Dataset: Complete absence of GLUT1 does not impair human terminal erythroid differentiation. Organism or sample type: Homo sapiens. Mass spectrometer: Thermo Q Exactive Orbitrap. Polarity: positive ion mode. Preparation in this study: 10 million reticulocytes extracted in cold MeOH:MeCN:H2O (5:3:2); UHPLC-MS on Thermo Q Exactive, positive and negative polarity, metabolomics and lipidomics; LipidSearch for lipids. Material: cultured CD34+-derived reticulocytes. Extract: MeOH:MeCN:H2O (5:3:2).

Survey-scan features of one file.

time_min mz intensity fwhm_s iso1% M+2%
0.60 530.8480 1.7e6 2 7 15
0.60 326.8860 1.6e6 2 - -
0.60 310.9121 1.4e6 2 - -
0.60 206.8856 1.2e6 1 - -
0.60 614.8091 1.1e6 1 11 20
0.60 546.8219 1.0e6 2 - -
0.60 682.7962 9.4e5 1 15 24
0.60 342.8600 9.2e5 2 - -
0.60 290.8465 8.0e5 1 - -
0.60 494.8084 7.1e5 1 - -
0.60 630.7832 5.0e5 1 - -
0.60 698.7703 5.0e5 1 - -
0.60 766.7577 4.7e5 1 - -
0.60 426.8209 4.6e5 1 - -
0.60 562.7961 4.6e5 1 - -
0.60 834.7450 4.5e5 1 18 36
0.60 412.8450 3.8e5 1 - -
0.60 638.9793 3.8e5 1 - -
0.60 570.9927 3.4e5 1 - -
0.60 555.0189 2.9e5 1 - -
0.60 419.0438 1.1e6 1 10 -
0.60 450.9917 7.4e5 1 - -
0.60 503.0051 5.1e5 1 - -
0.60 487.0312 4.2e5 2 - -
0.60 271.9513 4.0e5 1 - -
0.60 518.9791 3.7e5 1 - -
0.60 255.9775 2.9e5 1 - -
0.60 586.9665 2.8e5 1 - -
0.61 232.8963 3.6e6 1 - -
0.61 248.8701 3.6e6 1 - -
0.61 264.8440 3.0e6 1 - -
0.61 367.0306 2.9e6 1 - -
0.61 351.0566 2.5e6 1 10 -
0.61 383.0044 1.8e6 1 - -
0.61 250.8675 1.8e6 1 - -
0.61 216.9224 1.6e6 1 - -
0.61 234.8935 1.4e6 1 - -
0.61 266.8415 1.4e6 1 - -
0.61 435.0178 1.3e6 1 9 -
0.61 120.0033 5.5e5 2 - -
0.61 135.9770 5.1e5 2 - -
0.61 385.0017 3.4e5 1 - -
0.61 299.0432 6.0e7 1 8 9
0.61 283.0693 3.2e7 1 8 4
0.61 315.0171 1.6e7 1 9 17
0.61 559.1236 4.2e6 1 19 17
0.61 543.1497 2.5e6 1 19 -
0.61 575.0976 2.2e6 1 - -
0.61 280.0915 9.1e5 1 - -
0.61 265.1113 7.9e5 1 - -
0.61 296.0655 6.6e5 1 - -
0.61 617.0819 6.0e5 1 - -
0.61 232.0579 5.6e5 1 - -
0.61 577.0948 4.4e5 1 - -
0.61 134.0188 2.9e5 1 - -
0.62 277.0612 1.3e8 2 8 9
0.62 239.1055 1.3e8 2 9 4
0.62 261.0874 6.8e7 2 8 4
0.62 104.1073 1.4e7 2 5 -
0.62 112.8960 1.4e7 2 - -
0.62 477.2039 1.3e7 2 17 8
0.62 96.9223 6.8e6 3 - -
0.62 90.0555 6.0e6 2 - -
0.62 80.9485 3.9e6 3 - -
0.62 114.8929 3.9e6 3 - -
0.62 357.0017 2.9e6 2 7 40
0.62 185.0321 2.6e6 2 - -
0.62 521.1678 2.2e6 2 14 7
0.62 341.0279 2.1e6 2 11 35
0.62 98.9192 2.1e6 3 - -
0.62 74.0972 2.0e6 2 - -
0.62 537.1417 1.7e6 2 21 16
0.62 414.9602 1.6e6 2 - -
0.62 82.9455 1.6e6 3 - -
0.62 372.9757 1.6e6 2 9 47
0.62 76.0400 1.4e6 2 - -
0.62 207.0140 1.3e6 3 - -
0.62 156.0766 1.2e6 4 - -
0.62 191.0400 1.1e6 2 - -
0.62 430.9343 1.1e6 2 9 75
0.62 416.9572 1.0e6 2 9 22
0.62 246.1808 8.1e5 3 - -
0.62 225.0342 8.1e5 1 - -
0.62 116.8910 8.0e5 2 - -
0.62 398.9867 7.9e5 2 - -
0.62 472.9188 6.3e5 2 - -
0.62 241.0080 5.8e5 1 - -
0.62 474.9161 5.8e5 2 - -
0.62 488.8927 5.6e5 2 - -
0.62 179.1282 5.4e5 1 - -
0.62 400.9833 5.4e5 2 - -
0.62 122.0714 5.0e5 1 - -
0.62 553.1156 4.6e5 2 - -
0.62 176.0915 4.6e5 2 - -
0.62 548.8482 3.9e5 2 - -
0.62 152.0316 3.8e5 2 - -
0.62 106.0502 3.7e5 2 - -
0.62 194.1021 3.7e5 2 - -
0.62 606.8065 3.7e5 2 - -
0.62 601.1082 3.7e5 1 - -
0.62 222.9878 3.6e5 2 - -
0.62 281.0553 3.6e5 2 - -
0.62 759.2658 3.3e5 2 - -
0.62 506.8639 3.2e5 2 - -
0.62 388.9496 3.2e5 2 - -
0.62 448.9053 2.9e5 2 - -
0.62 633.0556 2.8e5 2 - -
0.62 456.9453 2.8e5 1 - -
0.62 458.9420 2.8e5 1 - -
0.62 219.0263 1.6e7 3 6 8
0.62 499.1857 8.7e6 1 19 8
0.62 515.1598 7.2e6 1 18 -
0.62 130.0499 5.5e6 2 5 -
0.62 147.0763 5.4e6 2 5 -
0.62 148.0602 2.3e6 2 - -
0.62 169.0582 2.1e6 2 - -
0.62 737.2840 1.9e6 1 35 -
0.62 441.1505 1.3e6 2 16 -
0.62 170.8541 8.5e5 2 - -
0.62 150.1123 8.2e5 2 - -
0.62 120.0657 7.6e5 2 - -
0.62 184.0731 7.4e5 2 - -
0.62 240.1037 7.1e5 3 - -
0.62 134.0447 6.6e5 4 - -
0.62 258.1097 6.2e5 1 - -
0.62 357.2489 6.1e5 2 - -
0.62 84.0450 6.0e5 3 - -
0.62 288.7681 5.9e5 2 - -
0.62 490.8898 5.9e5 2 - -
0.62 293.0562 5.5e5 2 - -
0.62 255.1004 5.4e5 2 - -
0.62 102.0554 4.4e5 2 - -
0.62 286.7710 4.3e5 2 - -
0.62 377.0044 4.3e5 2 - -
0.62 463.1325 4.3e5 2 - -
0.62 304.7420 4.2e5 2 - -
0.62 392.9781 4.1e5 2 - -
0.62 381.0786 3.9e5 2 - -
0.62 394.9753 3.4e5 2 - -
0.62 290.7652 3.3e5 2 - -
0.62 246.7836 3.0e5 2 - -
0.62 369.2491 2.9e5 1 - -
0.63 203.0522 6.3e7 2 6 1
0.63 162.1123 7.8e6 2 8 -
0.63 383.1152 3.1e6 2 16 4
0.63 367.1639 2.8e6 2 13 -
0.63 205.0680 1.2e6 2 9 -
0.63 212.8388 8.7e5 2 - -
0.63 214.8358 7.8e5 2 - -
0.63 172.8513 5.7e5 3 - -
0.63 230.8097 5.6e5 2 - -
0.63 272.7941 5.4e5 2 - -
0.63 196.8649 5.2e5 2 - -
0.63 154.8802 5.0e5 2 - -
0.63 198.8619 4.9e5 2 - -
0.63 228.8127 4.8e5 2 - -
0.63 318.9693 4.6e5 2 - -
0.63 365.1048 4.3e5 2 - -
0.63 334.9430 4.2e5 2 - -
0.63 156.8773 4.0e5 2 - -
0.63 138.9063 4.0e5 2 - -
0.63 221.0419 3.8e5 2 - -
0.63 192.0240 3.5e5 3 - -
0.63 216.8329 3.5e5 2 - -
0.63 170.0421 3.4e5 3 - -
0.63 191.1024 3.4e5 2 - -
0.63 270.7970 3.3e5 2 - -
0.63 320.9663 3.2e5 2 - -
0.63 346.7267 2.9e5 2 - -
0.63 207.9980 2.9e5 3 - -
0.63 302.7449 2.8e5 2 - -
0.63 399.0892 2.8e5 2 - -
0.63 132.0766 3.3e7 2 4 -
0.63 129.0658 1.6e7 2 5 -
0.63 118.0864 9.2e6 2 4 -
0.63 370.1748 3.1e6 1 12 -
0.63 206.1517 2.9e6 2 23 -
0.63 484.2758 1.5e6 2 21 -
0.63 180.9037 1.3e6 8 - -
0.63 242.6415 1.1e6 2 31 -
0.63 83.0610 8.2e5 2 - -
0.63 151.0477 4.7e5 3 - -
0.63 351.0682 4.6e5 2 - -
0.63 419.0018 4.0e5 5 - -
0.63 133.0738 3.5e5 1 - -
0.63 335.0941 3.3e5 2 - -
0.64 146.1174 1.5e7 2 7 -
0.64 116.0708 4.3e6 2 5 -
0.64 170.0324 4.8e5 2 - -
0.64 148.1330 4.6e5 1 - -
0.64 664.1149 3.2e5 3 - -
0.64 348.0697 1.3e6 3 12 -
0.64 196.8776 8.9e5 8 - -
0.64 244.0788 4.7e5 3 - -
0.64 332.5612 4.1e5 3 - -
0.64 70.0659 3.0e5 2 - -
0.66 159.0626 2.0e6 1 - -
0.66 85.0290 5.2e5 3 - -
0.66 137.0807 5.2e5 2 - -
0.66 119.0704 3.8e5 2 - -
